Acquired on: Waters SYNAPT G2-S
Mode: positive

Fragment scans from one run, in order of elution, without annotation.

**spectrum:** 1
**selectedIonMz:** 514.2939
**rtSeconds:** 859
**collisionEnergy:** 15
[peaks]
	177.1443 0.050
	180.1023 0.073
	193.0972 0.055
	204.1371 0.070
	249.1587 0.144
	256.1398 0.047
	261.1551 0.058
	261.1956 0.063
	289.1905 0.100
	317.1853 0.102
	427.2225 0.123
	454.2046 0.049
	454.2301 0.072
	455.2203 0.999
	455.2385 0.127
	456.2225 0.403
	457.2180 0.118
	514.2921 1.000
END

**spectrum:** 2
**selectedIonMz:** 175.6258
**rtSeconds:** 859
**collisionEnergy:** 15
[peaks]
	143.1149 1.000
	152.1089 0.582
	158.1004 0.418
	164.0727 0.382
END

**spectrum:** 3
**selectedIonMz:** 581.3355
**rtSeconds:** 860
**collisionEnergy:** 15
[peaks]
	180.0993 0.110
	193.1335 0.209
	237.1457 0.100
	349.7106 0.127
	368.2276 0.095
	380.2241 0.152
	481.2811 0.109
	499.0628 0.100
	516.7049 0.100
	521.2809 0.113
	522.2606 0.497
	522.2835 0.162
	523.2610 0.101
	524.2531 0.152
	524.2796 0.178
	525.2454 0.094
	525.2796 0.126
	581.3351 1.000
END

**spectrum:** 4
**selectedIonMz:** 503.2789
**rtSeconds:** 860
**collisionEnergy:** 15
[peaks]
	121.1008 0.160
	150.1135 0.158
	165.0913 0.158
	165.1111 0.139
	222.1472 0.133
	236.1746 0.185
	375.7251 0.163
	398.2000 0.160
	431.8260 0.171
	443.2231 0.142
	444.2032 1.000
	444.2173 0.128
	445.2030 0.372
	446.2162 0.150
	476.7230 0.182
	477.6921 0.130
	498.6517 0.130
	503.2745 0.479
END

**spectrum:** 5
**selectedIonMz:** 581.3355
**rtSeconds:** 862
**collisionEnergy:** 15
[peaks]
	109.0375 0.078
	152.0697 0.083
	180.1002 0.124
	245.2260 0.085
	248.1544 0.147
	266.1404 0.072
	358.2127 0.072
	489.1160 0.074
	513.1772 0.078
	521.2752 0.243
	522.2623 0.440
	522.2808 0.139
	523.2451 0.088
	523.2670 0.101
	524.2509 0.097
	524.2795 0.138
	525.2794 0.094
	581.3362 1.000
END

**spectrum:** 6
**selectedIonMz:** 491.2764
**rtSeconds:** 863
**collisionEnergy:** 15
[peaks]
	136.0856 0.041
	153.1169 0.024
	191.1068 0.035
	248.1674 0.026
	265.1747 0.025
	266.1734 0.035
	266.1808 0.027
	276.1572 0.026
	294.1691 0.239
	295.1781 0.036
	386.1956 0.044
	414.1883 0.051
	432.2041 1.000
	433.2070 0.297
	434.1994 0.028
	435.2041 0.027
	462.7012 0.028
	491.2770 0.427
END

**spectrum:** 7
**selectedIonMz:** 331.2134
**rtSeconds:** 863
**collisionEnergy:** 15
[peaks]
	84.0834 0.464
	93.0717 0.500
	125.1062 0.607
	133.0637 0.710
	203.1240 0.638
	204.0834 0.457
	207.0300 0.638
	242.1618 0.435
	261.2386 0.674
	266.1703 0.413
	272.1404 0.391
	272.1513 0.602
	273.1407 0.435
	294.1705 0.478
	301.6743 0.587
	301.7302 1.000
	306.7552 0.790
	312.1794 0.449
END

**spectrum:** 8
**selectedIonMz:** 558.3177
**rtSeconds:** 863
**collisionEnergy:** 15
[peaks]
	138.0918 0.067
	180.1025 0.055
	209.0368 0.054
	230.1552 0.076
	266.1801 0.053
	325.1386 0.102
	361.2115 0.086
	362.2138 0.045
	379.2181 0.041
	461.8681 0.048
	485.4033 0.069
	499.2451 1.000
	500.2308 0.143
	500.2494 0.228
	501.2352 0.198
	501.2527 0.131
	501.2639 0.083
	558.3182 0.392
END

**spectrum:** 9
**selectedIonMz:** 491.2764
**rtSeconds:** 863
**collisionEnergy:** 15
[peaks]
	107.0863 0.042
	119.0894 0.040
	121.1010 0.057
	149.0981 0.048
	163.1132 0.130
	191.1093 0.041
	266.1758 0.088
	294.1700 0.331
	312.1837 0.036
	317.3386 0.050
	386.1962 0.092
	414.1903 0.167
	414.1982 0.059
	415.1965 0.033
	432.2035 1.000
	433.2077 0.529
	434.2026 0.076
	491.2767 0.320
END

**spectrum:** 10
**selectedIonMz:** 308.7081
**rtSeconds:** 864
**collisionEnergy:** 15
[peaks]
	81.0707 0.161
	94.0640 0.161
	120.0888 0.184
	121.0643 0.261
	133.0173 0.342
	137.0746 0.552
	153.0050 0.300
	166.0865 0.261
	180.2277 0.192
	196.1358 0.165
	206.1033 0.269
	220.1082 0.254
	249.1600 1.000
	251.1322 0.922
	251.1650 0.227
	251.2219 0.161
	268.2943 0.177
	273.1854 0.273
END

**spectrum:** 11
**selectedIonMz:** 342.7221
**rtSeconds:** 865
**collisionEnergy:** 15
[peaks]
	87.9918 0.279
	134.9941 0.629
	147.0577 0.265
	152.1054 0.273
	157.0076 0.414
	163.0732 0.281
	178.0863 0.315
	222.1134 0.306
	264.3282 0.406
	267.1447 0.323
	277.2514 0.323
	283.1565 0.422
	284.1385 0.276
	284.1470 1.000
	312.6973 0.406
	325.2243 0.265
	326.1633 0.364
	328.2110 0.339
END

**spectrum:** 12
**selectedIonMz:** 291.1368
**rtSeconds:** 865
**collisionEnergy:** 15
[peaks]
	84.0820 0.147
	125.1059 0.268
	125.1105 1.000
	131.0139 0.085
	133.1011 0.090
	140.1024 0.100
	164.9643 0.097
	171.1136 0.119
	173.0801 0.088
	181.1237 0.097
	216.0703 0.135
	216.0790 0.083
	228.1843 0.088
	234.1165 0.069
	234.1827 0.086
	240.1041 0.069
	250.0600 0.102
	291.1372 0.170
END

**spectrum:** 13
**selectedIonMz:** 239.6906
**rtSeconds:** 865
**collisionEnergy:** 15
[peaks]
	84.0433 0.182
	93.0338 0.103
	98.9596 0.124
	115.9801 0.131
	119.1044 1.000
	122.0956 0.209
	125.1055 0.248
	144.1227 0.314
	145.0977 0.131
	151.9959 0.274
	157.1044 0.261
	171.1074 0.163
	180.1005 0.477
	191.0007 0.216
	206.1245 0.190
	222.1229 0.150
	234.1209 0.124
END

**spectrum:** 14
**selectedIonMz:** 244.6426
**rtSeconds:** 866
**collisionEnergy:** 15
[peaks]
	96.0689 0.185
	106.0602 0.319
	113.9748 1.000
	120.8841 0.311
	121.9019 0.178
	147.9550 0.222
	150.9367 0.200
	153.0903 0.252
	166.0835 0.237
	175.9925 0.176
	177.1292 0.726
	177.1834 0.170
	181.2327 0.511
	194.0286 0.230
	208.7755 0.207
	211.1399 0.252
	225.1276 0.188
	225.1323 0.291
END

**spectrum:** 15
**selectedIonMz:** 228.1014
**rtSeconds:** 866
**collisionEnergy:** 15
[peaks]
	94.9130 0.177
	104.0434 0.112
	104.0504 0.124
	107.0366 0.243
	120.0808 0.078
	127.0834 0.245
	131.0876 0.097
	139.0541 0.211
	154.0679 0.222
	157.0840 0.076
	168.0610 0.238
	192.9777 0.167
	192.9923 0.089
	202.0925 0.095
	203.1363 0.141
	219.1591 0.162
	226.1413 0.103
	228.1040 1.000
END

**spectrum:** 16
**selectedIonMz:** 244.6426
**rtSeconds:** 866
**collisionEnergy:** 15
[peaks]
	68.0275 0.478
	77.0386 0.667
	107.0759 0.330
	115.0535 0.286
	118.9986 0.322
	144.0802 0.533
	164.1071 0.244
	165.9863 1.000
	189.0525 0.189
	191.0026 0.802
	192.9805 0.289
	199.0390 0.322
	202.7645 0.211
	208.0974 0.333
	209.0130 0.256
	226.8091 0.622
	236.1325 0.645
	237.8007 0.567
END

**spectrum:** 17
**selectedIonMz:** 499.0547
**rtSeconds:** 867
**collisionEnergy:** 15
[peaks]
	236.1765 0.367
	263.0950 0.296
	314.8345 0.299
	364.8235 0.244
	436.6985 0.328
	440.2176 1.000
	441.2103 0.583
	441.2267 0.454
	442.2032 0.544
	442.2386 0.295
	444.2052 0.515
	444.2167 0.248
	449.0169 0.263
	455.6806 0.357
	465.0769 0.253
	477.7704 0.335
	486.1837 0.247
	493.1453 0.257
END

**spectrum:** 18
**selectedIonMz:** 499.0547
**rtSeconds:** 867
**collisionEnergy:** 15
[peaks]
	250.1453 0.180
	266.1754 0.178
	271.9638 0.190
	305.1264 0.172
	305.1900 0.254
	383.9242 0.231
	388.1797 0.208
	388.3712 0.310
	404.3620 0.181
	424.1756 0.184
	440.2217 1.000
	441.1957 0.264
	441.2092 0.480
	441.2178 0.320
	442.2098 0.187
	443.2193 0.187
	444.2037 0.563
	444.2181 0.210
END

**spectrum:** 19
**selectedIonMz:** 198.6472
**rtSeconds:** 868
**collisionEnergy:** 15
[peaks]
	59.9467 0.296
	60.9720 0.500
	68.9869 0.211
	85.0062 0.132
	96.9547 0.375
	104.1136 0.243
	107.0759 0.125
	126.0453 0.171
	129.0001 0.257
	138.0199 0.211
	141.0823 0.151
	159.9720 0.296
	160.0001 0.151
	162.0244 0.441
	173.1965 0.151
	175.8679 1.000
	183.2298 0.125
	185.0087 0.191
END

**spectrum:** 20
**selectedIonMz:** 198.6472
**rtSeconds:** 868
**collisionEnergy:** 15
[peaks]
	71.2803 0.517
	80.3911 0.336
	144.1095 1.000
	154.4756 0.270
	177.0407 0.517
	189.5878 0.169
	194.5169 0.190
	195.6800 0.259
END

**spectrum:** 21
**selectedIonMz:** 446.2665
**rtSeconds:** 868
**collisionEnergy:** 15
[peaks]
	109.0388 0.073
	112.0775 0.038
	136.1123 0.039
	137.0708 0.094
	137.0963 0.073
	164.1079 0.053
	165.0907 0.137
	193.1382 0.042
	221.1657 0.048
	222.1492 0.301
	223.1511 0.092
	249.1623 0.102
	268.1552 0.052
	387.1933 0.538
	388.1772 1.000
	389.1796 0.295
	390.1787 0.042
	446.2714 0.152
END

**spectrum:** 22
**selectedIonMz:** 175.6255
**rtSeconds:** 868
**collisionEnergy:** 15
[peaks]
	109.6399 0.531
	132.0837 0.796
	138.0851 0.306
	164.0686 1.000
END

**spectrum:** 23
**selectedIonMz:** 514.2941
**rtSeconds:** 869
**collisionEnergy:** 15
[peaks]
	91.0550 0.082
	193.0976 0.087
	249.1579 0.130
	308.2070 0.163
	316.2015 0.087
	317.1830 0.273
	317.1976 0.065
	335.1994 0.072
	424.4088 0.068
	427.2249 0.119
	454.2315 0.167
	455.2189 1.000
	455.2408 0.091
	456.2238 0.405
	456.2447 0.095
	457.2149 0.066
	457.2352 0.069
	514.2936 0.940
END

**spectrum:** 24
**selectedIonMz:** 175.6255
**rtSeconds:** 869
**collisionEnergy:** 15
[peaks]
	91.0523 0.500
	97.9914 0.545
	120.0820 1.000
END

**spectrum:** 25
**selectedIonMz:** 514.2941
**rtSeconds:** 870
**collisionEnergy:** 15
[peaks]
	176.1448 0.042
	180.1040 0.049
	204.1396 0.063
	232.1325 0.050
	261.1589 0.043
	271.1787 0.040
	307.2032 0.054
	317.1851 0.102
	363.1708 0.042
	454.2275 0.046
	454.2375 0.121
	455.2196 0.992
	456.2215 0.306
	456.2448 0.042
	457.2230 0.102
	458.2137 0.049
	488.7351 0.041
	514.2928 1.000
END

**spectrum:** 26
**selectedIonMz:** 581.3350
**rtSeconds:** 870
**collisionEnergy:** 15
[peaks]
	99.0018 0.088
	139.0998 0.130
	166.0881 0.083
	180.1264 0.109
	192.0858 0.079
	251.1565 0.087
	344.0725 0.092
	356.2271 0.079
	447.3889 0.089
	521.2726 0.147
	522.2643 0.581
	522.2791 0.087
	523.2545 0.100
	523.2691 0.120
	523.2819 0.095
	524.2783 0.137
	527.3822 0.206
	581.3337 1.000
END

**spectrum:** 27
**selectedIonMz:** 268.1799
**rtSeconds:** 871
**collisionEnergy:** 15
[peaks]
	93.0746 0.148
	97.0672 0.193
	109.0649 0.197
	112.0746 0.274
	140.1057 0.166
	163.1003 0.180
	168.0140 0.180
	168.1030 0.378
	176.1060 0.175
	178.1213 0.580
	190.1219 0.153
	191.0009 0.130
	205.0685 0.238
	225.9131 0.247
	241.1565 0.130
	241.1728 1.000
	253.1543 0.180
	266.2244 0.292
END

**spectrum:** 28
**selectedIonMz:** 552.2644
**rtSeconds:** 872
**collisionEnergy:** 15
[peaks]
	69.0347 1.000
	152.8609 0.329
	155.0699 0.394
	166.8261 0.404
	175.8890 0.429
	241.1089 0.369
	248.0870 0.429
	266.2144 0.479
	335.6957 0.339
	360.6754 0.633
	400.9695 0.533
	402.8474 0.339
	404.7733 0.379
	521.8104 0.847
	529.4269 0.379
	533.4757 0.364
	536.5601 0.503
	538.8627 0.483
END

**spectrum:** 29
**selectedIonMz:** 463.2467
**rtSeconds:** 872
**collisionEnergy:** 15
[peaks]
	77.0386 0.070
	154.1213 0.078
	155.0875 0.086
	181.0761 0.068
	222.1459 0.067
	231.0679 0.101
	266.1414 0.126
	291.1332 0.124
	363.2994 0.134
	401.1246 0.067
	403.1591 0.074
	404.1719 1.000
	405.1796 0.256
	405.2385 0.086
	406.1702 0.119
	437.2076 0.075
	456.4134 0.166
	463.2430 0.579
END

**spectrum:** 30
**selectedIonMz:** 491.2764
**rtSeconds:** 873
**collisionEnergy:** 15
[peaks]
	149.0925 0.028
	153.1110 0.031
	163.1103 0.068
	219.1032 0.035
	266.1775 0.030
	266.1838 0.030
	269.2959 0.028
	276.1586 0.060
	294.1686 0.172
	295.1763 0.034
	312.1815 0.045
	414.1973 0.048
	415.1876 0.031
	432.2030 1.000
	433.2079 0.222
	434.2050 0.028
	476.8794 0.032
	491.2760 0.347
END

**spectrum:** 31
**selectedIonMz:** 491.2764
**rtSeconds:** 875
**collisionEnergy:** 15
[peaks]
	135.1157 0.027
	138.0934 0.028
	145.0987 0.034
	162.1306 0.053
	163.1115 0.047
	266.1747 0.094
	294.1666 0.162
	294.1726 0.138
	295.1736 0.043
	346.7252 0.031
	386.1938 0.032
	387.1999 0.050
	414.1893 0.039
	432.2033 1.000
	433.2071 0.144
	434.2000 0.069
	434.2097 0.043
	491.2758 0.344
END

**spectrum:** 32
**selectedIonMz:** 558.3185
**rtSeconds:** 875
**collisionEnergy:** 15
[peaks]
	125.1080 0.048
	126.0933 0.051
	151.1154 0.051
	159.0844 0.069
	180.1010 0.055
	189.0905 0.061
	281.0970 0.056
	316.1898 0.061
	361.2138 0.119
	362.1952 0.055
	381.2170 0.054
	481.2352 0.063
	499.2455 1.000
	500.2437 0.185
	500.2542 0.217
	501.2616 0.082
	558.3152 0.060
	558.3265 0.149
END

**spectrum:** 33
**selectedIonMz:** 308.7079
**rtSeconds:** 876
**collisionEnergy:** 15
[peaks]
	134.9934 0.144
	136.1136 0.471
	137.0713 0.200
	140.0810 0.164
	163.1097 0.154
	166.0879 0.142
	181.0996 0.122
	190.1223 0.137
	193.1342 0.281
	200.0640 0.144
	249.1604 1.000
	249.7785 0.142
	250.1396 0.124
	250.1610 0.259
	251.1310 0.291
	251.1378 0.131
	264.1808 0.268
	281.1703 0.192
END

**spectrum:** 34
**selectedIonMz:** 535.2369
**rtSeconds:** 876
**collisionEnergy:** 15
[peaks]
	111.0806 0.245
	115.1555 1.000
	153.0020 0.436
	153.0899 0.894
	153.9863 0.319
	230.9675 0.255
	278.7130 0.362
	341.0211 0.521
	395.6971 0.532
	421.1124 0.606
	434.1917 0.340
	443.1340 0.266
	453.4952 0.521
	476.1732 0.606
	476.2154 0.351
	480.2453 0.351
	507.7408 0.553
	525.4323 0.287
END

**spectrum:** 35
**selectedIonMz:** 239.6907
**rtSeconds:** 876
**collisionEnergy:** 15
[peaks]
	112.0746 0.211
	126.0942 0.167
	137.0715 0.132
	154.1238 1.000
	155.0138 0.147
	160.1154 0.118
	162.1272 0.157
	164.0737 0.172
	167.1470 0.191
	171.1124 0.328
	176.1462 0.260
	177.0669 0.118
	179.0794 0.117
	180.0995 0.240
	189.0565 0.108
	210.1578 0.370
	210.1644 0.129
	236.1353 0.216
END

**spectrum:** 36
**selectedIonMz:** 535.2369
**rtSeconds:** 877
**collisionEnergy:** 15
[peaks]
	128.0183 0.463
	153.0915 0.895
	175.1093 0.295
	266.1392 0.253
	269.7661 0.400
	276.1595 0.642
	294.2040 0.253
	302.0995 0.463
	330.1287 0.453
	386.3081 0.242
	391.2068 0.495
	432.2014 0.705
	474.2151 0.274
	476.2179 0.295
	477.1833 0.347
	478.1882 1.000
	478.7307 0.232
	529.2576 0.474
END

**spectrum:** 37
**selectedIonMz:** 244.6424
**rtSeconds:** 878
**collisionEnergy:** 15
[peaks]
	51.0067 0.231
	78.9864 0.523
	79.0544 0.738
	98.0602 0.354
	108.9968 0.539
	147.0101 0.984
	149.0797 0.246
	154.8909 0.338
	168.0691 1.000
	178.9653 0.256
	190.9989 0.323
	207.0267 0.277
	207.0341 0.231
	209.8015 0.231
	222.1110 0.492
	225.0469 0.323
	234.1118 0.800
	236.8013 0.415
END

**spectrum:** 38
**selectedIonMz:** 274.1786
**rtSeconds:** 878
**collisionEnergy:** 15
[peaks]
	78.9833 0.490
	94.8712 0.520
	107.0854 0.735
	120.0808 0.667
	125.1448 0.490
	126.0926 0.657
	150.0573 0.647
	160.0783 0.598
	166.0835 0.618
	179.9315 0.667
	189.1047 0.765
	194.0994 0.490
	215.1052 0.798
	216.0340 0.520
	218.0500 0.667
	224.0950 1.000
	251.1391 0.549
	252.1214 0.804
END

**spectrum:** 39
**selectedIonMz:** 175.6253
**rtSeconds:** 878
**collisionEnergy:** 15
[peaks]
	107.0589 0.411
	110.8724 1.000
	119.8845 0.378
	121.0636 0.355
	124.0405 0.167
	127.1367 0.178
	147.9483 0.156
	150.0917 0.167
	160.9855 0.222
	163.1152 0.355
	164.0678 0.411
	172.0801 0.600
END

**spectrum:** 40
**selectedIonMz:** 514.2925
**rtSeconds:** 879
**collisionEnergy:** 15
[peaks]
	161.1107 0.053
	180.1027 0.117
	206.1588 0.051
	235.1063 0.059
	250.1631 0.063
	261.1582 0.159
	264.0449 0.078
	290.1947 0.075
	306.1143 0.086
	307.2066 0.063
	335.1963 0.053
	373.1804 0.073
	454.2335 0.224
	455.2206 1.000
	456.2238 0.268
	457.2186 0.078
	458.2294 0.086
	514.2920 0.809
END

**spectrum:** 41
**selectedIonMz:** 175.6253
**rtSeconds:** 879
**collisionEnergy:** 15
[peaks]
	92.0476 0.325
	116.8855 0.246
	121.0656 1.000
	133.0970 0.606
	150.0895 0.442
	152.0613 0.541
END

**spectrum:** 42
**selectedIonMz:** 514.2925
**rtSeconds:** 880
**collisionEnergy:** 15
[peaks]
	112.0744 0.082
	176.1446 0.072
	180.1025 0.105
	191.1163 0.082
	317.1881 0.113
	427.2197 0.066
	427.2297 0.133
	428.2308 0.069
	454.2341 0.152
	455.2187 0.661
	455.2281 0.212
	455.2404 0.107
	455.2842 0.060
	456.2218 0.274
	457.2023 0.067
	457.2398 0.070
	458.2359 0.091
	514.2922 1.000
END

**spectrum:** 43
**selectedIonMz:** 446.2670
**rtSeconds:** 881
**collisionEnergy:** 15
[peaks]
	97.1018 0.033
	109.0404 0.067
	112.0769 0.030
	137.0715 0.128
	137.0957 0.062
	138.0721 0.026
	165.0911 0.118
	221.1669 0.030
	222.1479 0.292
	223.1542 0.052
	249.1591 0.105
	268.1557 0.035
	387.1931 0.451
	388.1773 1.000
	389.1792 0.211
	390.1804 0.050
	442.2635 0.024
	446.2668 0.145
END

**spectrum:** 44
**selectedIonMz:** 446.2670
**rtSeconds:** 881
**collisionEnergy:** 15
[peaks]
	109.0394 0.055
	112.0778 0.037
	137.0712 0.118
	165.0900 0.082
	221.1637 0.035
	222.1488 0.334
	223.1503 0.059
	249.1586 0.161
	249.1637 0.059
	268.1530 0.041
	387.1927 0.473
	387.2003 0.183
	388.1782 1.000
	388.1991 0.094
	389.1759 0.119
	389.1845 0.114
	390.1796 0.066
	446.2665 0.188
END

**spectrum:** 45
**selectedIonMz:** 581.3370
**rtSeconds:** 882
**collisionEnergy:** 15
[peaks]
	112.0755 0.193
	177.0670 0.093
	180.1025 0.104
	181.1075 0.160
	233.1308 0.105
	238.1898 0.117
	247.1441 0.113
	307.2275 0.173
	316.2063 0.087
	330.2210 0.127
	356.2295 0.102
	521.2780 0.338
	522.2585 0.726
	522.2779 0.153
	523.2497 0.187
	523.2672 0.378
	524.2766 0.338
	581.3372 1.000
END

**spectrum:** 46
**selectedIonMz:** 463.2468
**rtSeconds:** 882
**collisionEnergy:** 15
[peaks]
	69.0343 0.163
	91.0555 0.197
	128.0158 0.172
	153.0920 0.304
	185.1724 0.254
	189.0617 0.326
	266.1381 0.227
	278.0934 0.233
	296.3383 0.185
	332.6891 0.326
	358.1852 0.233
	361.7649 0.176
	404.1696 1.000
	404.8674 0.222
	405.1750 0.417
	406.7405 0.320
	408.9617 0.237
	463.2435 0.669
END

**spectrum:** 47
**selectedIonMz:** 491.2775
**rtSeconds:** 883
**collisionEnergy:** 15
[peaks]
	105.0723 0.029
	122.1070 0.029
	163.1105 0.084
	191.1091 0.051
	209.1353 0.031
	266.1763 0.069
	276.1594 0.116
	294.1698 0.197
	312.1800 0.038
	355.7123 0.030
	414.1856 0.024
	414.1949 0.057
	432.2042 1.000
	433.2057 0.197
	433.2161 0.052
	434.2087 0.030
	437.8312 0.032
	491.2785 0.274
END

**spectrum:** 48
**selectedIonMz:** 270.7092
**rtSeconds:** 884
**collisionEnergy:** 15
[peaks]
	78.9849 0.278
	99.0676 0.493
	103.0546 0.219
	121.0652 0.429
	155.0895 0.478
	172.1171 0.332
	178.0815 0.210
	178.1213 0.200
	180.1030 0.317
	185.0749 0.219
	188.1336 0.229
	194.0864 0.229
	208.1317 0.419
	224.1281 0.356
	245.1477 0.585
	247.1429 0.498
	252.1236 1.000
	267.0767 0.298
END

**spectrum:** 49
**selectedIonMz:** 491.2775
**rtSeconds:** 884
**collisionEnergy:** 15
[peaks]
	84.0469 0.076
	163.1128 0.083
	191.1080 0.098
	208.1321 0.063
	248.1667 0.117
	266.1752 0.092
	269.0878 0.060
	276.1627 0.063
	294.1629 0.106
	294.1724 0.216
	414.1971 0.156
	415.1961 0.104
	416.2000 0.060
	432.1985 0.513
	432.2054 1.000
	433.2072 0.540
	434.2038 0.113
	491.2758 0.652
END

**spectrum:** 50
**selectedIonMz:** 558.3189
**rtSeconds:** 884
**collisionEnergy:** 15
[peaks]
	113.0831 0.119
	182.0882 0.086
	213.1267 0.118
	242.0829 0.096
	258.1494 0.135
	294.1749 0.124
	316.1924 0.084
	334.2038 0.100
	414.2036 0.077
	479.0611 0.116
	499.2449 1.000
	500.2249 0.142
	500.2335 0.348
	500.2509 0.315
	501.2342 0.090
	501.2480 0.319
	502.2221 0.083
	558.3199 0.527
END

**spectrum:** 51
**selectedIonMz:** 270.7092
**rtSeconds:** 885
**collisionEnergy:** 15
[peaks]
	69.0340 0.311
	78.9864 0.239
	91.0535 0.215
	95.0854 0.191
	110.0627 0.263
	121.0657 0.239
	126.0907 0.321
	155.0936 0.254
	174.0912 0.211
	199.1752 0.206
	206.0985 0.541
	209.1297 0.215
	212.1269 0.254
	224.1307 0.558
	225.1377 0.325
	234.1134 0.373
	244.1308 0.249
	252.1221 1.000
END

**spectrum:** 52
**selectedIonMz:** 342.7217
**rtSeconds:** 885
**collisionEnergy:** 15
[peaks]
	56.0094 0.654
	122.9998 0.367
	146.0999 0.388
	158.1089 0.325
	172.1781 0.253
	180.0199 0.274
	189.0605 0.249
	191.1057 0.392
	211.2561 0.262
	254.9275 0.295
	262.9700 0.283
	266.1418 0.422
	283.2946 0.359
	284.1533 0.553
	313.1844 1.000
	320.2660 0.262
	322.7223 0.257
	335.9247 0.266
END

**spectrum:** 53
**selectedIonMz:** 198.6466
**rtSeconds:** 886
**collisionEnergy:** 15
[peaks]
	76.0200 0.485
	91.0523 0.774
	124.0641 0.372
	140.0921 1.000
	176.1075 0.420
END

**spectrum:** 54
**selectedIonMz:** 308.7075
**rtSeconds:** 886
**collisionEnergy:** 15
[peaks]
	100.0999 0.510
	125.0718 0.423
	136.0756 0.279
	153.0061 0.313
	161.9986 0.471
	172.0741 0.342
	193.1333 0.428
	215.1156 0.390
	219.1475 0.322
	229.1457 0.471
	236.1309 0.337
	244.7540 0.313
	249.1542 0.484
	249.1612 1.000
	250.1623 0.308
	251.1302 0.852
	256.1052 0.582
	275.1758 0.313
END

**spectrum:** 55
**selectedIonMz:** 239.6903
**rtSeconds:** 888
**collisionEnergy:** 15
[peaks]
	61.9608 0.101
	108.0819 0.259
	125.0922 0.273
	134.8766 0.278
	136.0736 0.144
	137.0722 0.254
	157.9742 0.134
	162.1301 0.110
	164.0690 0.105
	192.1010 0.153
	192.9776 0.105
	194.1181 0.168
	207.0362 0.431
	209.0096 0.239
	210.1534 0.231
	210.1602 1.000
	221.0852 0.134
	222.0776 0.158
END

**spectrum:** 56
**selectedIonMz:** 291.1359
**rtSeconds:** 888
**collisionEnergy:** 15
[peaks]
	78.9961 0.197
	105.0720 0.233
	119.0475 0.700
	125.1090 1.000
	139.0739 0.260
	147.0115 0.193
	171.1134 0.220
	178.1235 0.211
	187.0412 0.247
	189.0589 0.493
	190.1268 0.247
	195.1117 0.188
	232.0971 0.444
	235.1193 0.381
	265.1339 0.206
	273.1782 0.170
	277.3405 0.399
	291.1376 0.390
END

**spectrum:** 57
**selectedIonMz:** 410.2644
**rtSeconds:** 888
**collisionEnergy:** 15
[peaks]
	105.0681 0.101
	111.0635 0.163
	121.0669 0.357
	136.0869 0.209
	206.1178 0.564
	209.0797 0.120
	210.1442 0.171
	224.1442 0.140
	245.1645 0.116
	249.3146 0.120
	250.1448 0.136
	251.1628 0.097
	281.1813 0.124
	309.1756 0.388
	351.1897 1.000
	351.2060 0.205
	354.1790 0.105
	410.2681 0.531
END

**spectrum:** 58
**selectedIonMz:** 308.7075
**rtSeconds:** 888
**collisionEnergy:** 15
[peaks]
	94.0675 0.224
	112.0746 0.180
	119.0893 0.199
	125.0704 0.158
	146.1105 0.143
	150.0635 0.195
	166.0830 0.166
	173.1006 0.338
	213.1576 0.158
	222.1500 0.195
	247.1497 0.147
	247.1801 0.154
	249.1603 1.000
	250.1630 0.191
	251.1317 0.350
	251.1392 0.390
	279.1737 0.228
	293.1719 0.316
END

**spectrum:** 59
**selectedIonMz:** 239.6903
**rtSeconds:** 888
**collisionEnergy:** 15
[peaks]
	91.0543 0.131
	96.0835 0.162
	98.0602 0.131
	117.1376 0.159
	133.0684 0.523
	134.0952 0.192
	143.1194 0.229
	144.1210 0.131
	185.1016 0.126
	186.1661 0.122
	189.0236 0.173
	189.0446 0.122
	203.1121 0.131
	205.0973 0.145
	206.1195 0.224
	209.0121 0.308
	210.1531 1.000
	218.1217 0.173
END

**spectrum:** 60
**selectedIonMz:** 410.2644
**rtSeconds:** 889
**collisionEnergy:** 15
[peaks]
	132.0823 0.332
	136.0758 0.223
	167.1179 0.450
	178.1231 0.524
	196.1347 0.310
	224.1264 0.625
	236.1275 0.179
	251.1656 0.153
	294.1475 0.402
	309.1824 0.493
	310.1827 0.406
	323.1949 0.188
	350.2016 0.271
	351.1905 0.419
	352.1140 0.410
	354.6614 0.249
	362.2462 0.188
	410.2634 1.000
END

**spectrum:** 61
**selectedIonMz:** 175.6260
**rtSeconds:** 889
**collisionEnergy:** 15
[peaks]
	81.9155 0.415
	94.0653 0.792
	97.8655 0.547
	100.9984 0.792
	108.0791 0.660
	129.8916 0.698
	159.0439 1.000
	164.0718 0.283
	167.0877 0.340
	173.0790 0.849
	173.1870 0.679
END

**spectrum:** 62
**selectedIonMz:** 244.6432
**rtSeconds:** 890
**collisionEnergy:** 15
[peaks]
	93.0696 0.186
	107.0741 0.274
	119.0682 0.708
	126.0878 0.198
	127.8610 0.141
	161.0697 0.141
	171.1131 0.528
	176.0722 0.132
	176.1202 0.509
	184.8312 0.321
	191.0000 0.311
	192.9967 0.576
	197.9132 0.141
	207.0326 1.000
	207.1205 0.189
	221.1680 0.462
	235.1427 0.330
END

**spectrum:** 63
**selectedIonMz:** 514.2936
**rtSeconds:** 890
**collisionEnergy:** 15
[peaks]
	107.0886 0.084
	177.1260 0.064
	184.0421 0.067
	205.1423 0.066
	261.1599 0.067
	289.1868 0.075
	427.2228 0.141
	428.2224 0.078
	429.2215 0.087
	454.1964 0.062
	454.2355 0.107
	455.2202 0.997
	455.2321 0.214
	455.2470 0.096
	456.2241 0.319
	457.2136 0.089
	480.3941 0.060
	514.2957 1.000
END

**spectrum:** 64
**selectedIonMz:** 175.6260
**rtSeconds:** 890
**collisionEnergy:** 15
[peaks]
	171.1493 1.000
END

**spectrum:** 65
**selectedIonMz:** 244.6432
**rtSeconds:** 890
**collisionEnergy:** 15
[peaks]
	69.0323 0.132
	112.0746 0.206
	117.9413 0.140
	119.0853 0.250
	128.0689 0.206
	143.0733 0.206
	143.1158 0.110
	154.1244 0.169
	164.9877 0.493
	168.0798 0.154
	189.0588 0.162
	191.0006 1.000
	191.9985 0.140
	192.9975 0.323
	193.1326 0.140
	199.0464 0.544
	207.0321 0.904
	235.1382 0.228
END

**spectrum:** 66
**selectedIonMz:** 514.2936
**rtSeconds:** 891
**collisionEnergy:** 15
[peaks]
	176.1421 0.059
	178.0951 0.041
	193.0968 0.072
	204.1406 0.087
	236.1292 0.039
	289.1909 0.085
	306.1751 0.049
	314.9765 0.051
	317.1858 0.097
	374.1656 0.052
	427.2256 0.185
	454.2308 0.045
	455.2208 0.730
	455.2432 0.075
	456.2204 0.221
	456.2334 0.049
	509.9066 0.043
	514.2926 1.000
END

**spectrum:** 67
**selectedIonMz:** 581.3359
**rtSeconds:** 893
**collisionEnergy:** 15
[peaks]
	166.0852 0.083
	193.0898 0.072
	238.1891 0.067
	248.1486 0.071
	249.1507 0.066
	251.1595 0.113
	261.1592 0.065
	307.2252 0.116
	353.0970 0.185
	384.2276 0.099
	402.2378 0.074
	519.9954 0.090
	521.2805 0.230
	522.2601 0.586
	523.2498 0.069
	523.2687 0.149
	526.2720 0.075
	581.3365 1.000
END

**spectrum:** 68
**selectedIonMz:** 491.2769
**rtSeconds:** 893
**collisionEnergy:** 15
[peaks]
	145.1004 0.040
	163.1118 0.082
	191.1056 0.069
	209.1364 0.033
	239.1480 0.037
	248.1701 0.033
	266.1756 0.073
	276.1587 0.060
	294.1693 0.275
	295.1741 0.055
	372.1468 0.040
	387.2036 0.033
	414.1913 0.063
	414.1987 0.075
	432.2032 1.000
	433.2067 0.243
	434.2078 0.073
	491.2761 0.283
END

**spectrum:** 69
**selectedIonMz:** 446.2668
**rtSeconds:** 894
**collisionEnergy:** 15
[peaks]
	78.9852 0.053
	137.0721 0.144
	164.1045 0.089
	165.0914 0.079
	194.1167 0.047
	221.1660 0.042
	222.1485 0.388
	223.1529 0.045
	249.1554 0.039
	249.1610 0.126
	267.1721 0.057
	386.1581 0.044
	387.1947 0.654
	388.1786 1.000
	389.1785 0.205
	389.1863 0.149
	390.1793 0.095
	446.2644 0.207
END

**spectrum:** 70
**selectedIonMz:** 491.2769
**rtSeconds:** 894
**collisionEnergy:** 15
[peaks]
	117.1406 0.031
	121.1021 0.036
	145.1035 0.044
	163.1160 0.035
	182.1193 0.037
	248.1676 0.050
	276.0900 0.053
	276.1611 0.040
	294.1714 0.142
	295.1721 0.052
	386.1993 0.063
	414.1913 0.061
	431.1890 0.031
	432.2042 1.000
	433.1983 0.047
	433.2078 0.207
	434.2020 0.092
	491.2786 0.393
END

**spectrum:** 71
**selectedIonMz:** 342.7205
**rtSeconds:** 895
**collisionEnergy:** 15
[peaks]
	56.0198 0.620
	78.9849 0.636
	161.8333 0.659
	177.9098 0.520
	180.1016 0.690
	192.1039 0.721
	196.1336 0.620
	216.1345 0.473
	230.1844 0.465
	251.1940 0.628
	254.8066 0.558
	270.2644 0.706
	283.1713 1.000
	285.1461 0.465
	290.8448 0.853
	295.7810 0.473
	305.1687 0.457
	313.1928 0.876
END

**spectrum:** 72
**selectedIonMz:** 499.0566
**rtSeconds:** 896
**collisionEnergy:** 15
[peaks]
	99.0675 0.193
	123.1163 0.245
	194.1171 0.219
	199.7682 0.346
	204.1390 0.239
	205.9794 0.340
	242.0806 0.219
	278.0093 0.208
	327.1033 0.222
	440.2179 0.557
	440.2289 0.436
	441.2011 0.722
	441.2160 0.424
	441.2308 0.242
	442.2160 0.336
	443.2141 0.242
	444.2024 1.000
	444.2136 0.325
END

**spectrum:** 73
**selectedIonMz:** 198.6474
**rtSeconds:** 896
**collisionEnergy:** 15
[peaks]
	104.0838 0.211
	116.1179 0.394
	116.9483 0.366
	120.9410 0.276
	138.0888 1.000
	138.9510 0.296
END

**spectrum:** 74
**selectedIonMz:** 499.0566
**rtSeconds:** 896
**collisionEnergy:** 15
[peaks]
	163.0916 0.331
	187.0433 0.305
	189.1408 0.205
	202.9625 0.431
	247.1104 0.326
	306.1742 0.289
	401.2124 0.384
	429.2114 0.384
	440.2086 0.234
	440.2203 0.818
	441.2047 0.704
	441.2119 0.425
	441.2245 0.686
	443.2191 0.274
	444.1974 0.584
	444.2072 1.000
	444.2196 0.480
	487.2928 0.374
END
